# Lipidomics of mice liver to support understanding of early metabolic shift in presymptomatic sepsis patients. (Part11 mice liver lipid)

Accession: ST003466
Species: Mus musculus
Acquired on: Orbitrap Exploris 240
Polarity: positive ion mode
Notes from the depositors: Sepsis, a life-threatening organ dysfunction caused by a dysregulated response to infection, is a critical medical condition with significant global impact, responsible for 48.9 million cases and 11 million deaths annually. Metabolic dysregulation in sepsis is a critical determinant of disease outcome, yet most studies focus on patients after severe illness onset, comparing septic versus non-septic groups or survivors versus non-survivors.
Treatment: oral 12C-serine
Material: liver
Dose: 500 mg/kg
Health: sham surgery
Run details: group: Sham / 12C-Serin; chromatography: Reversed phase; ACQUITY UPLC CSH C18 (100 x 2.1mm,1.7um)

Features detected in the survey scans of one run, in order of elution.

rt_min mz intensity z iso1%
13.73 704.619 2.4e6 1 53
13.73 950.325 1.9e6 1 75
13.73 1339.190 1.4e6 1 112
13.73 339.289 1.0e6 1 30
13.73 1338.190 1.0e6 - -
13.73 964.337 8.7e5 1 79
13.73 978.354 7.7e5 1 91
13.73 892.679 5.4e5 1 59
13.73 1320.073 4.0e5 1 65
13.73 718.634 2.9e5 - -
13.73 242.121 2.7e5 - -
13.74 708.512 2.0e6 - -
13.74 1324.173 1.9e6 1 120
13.74 1238.050 1.2e6 1 75
13.74 688.585 1.0e6 1 50
13.74 1208.285 8.9e5 1 108
13.74 1288.065 4.4e5 1 105
13.74 1212.273 3.6e5 - -
13.74 1317.072 3.0e5 - -
13.76 666.604 2.2e6 1 49
13.76 908.279 1.3e6 - -
13.76 909.280 1.3e6 1 73
13.76 693.567 9.1e5 1 52
13.76 866.664 9.1e5 1 70
13.76 711.514 4.9e5 - -
13.76 964.781 3.2e5 - -
13.76 938.291 2.8e5 - -
13.76 751.560 2.8e5 - -
13.76 1167.277 2.8e5 - -
13.76 1265.344 2.6e5 1 106
13.77 889.233 3.0e6 1 86
13.77 930.219 2.4e6 1 81
13.77 945.199 2.2e6 1 81
13.77 1447.160 2.0e6 1 106
13.77 929.223 1.9e6 - -
13.77 680.619 1.7e6 1 37
13.77 1264.063 1.1e6 1 87
13.77 603.534 1.0e6 1 42
13.77 817.193 9.0e5 1 80
13.77 621.546 6.8e5 - -
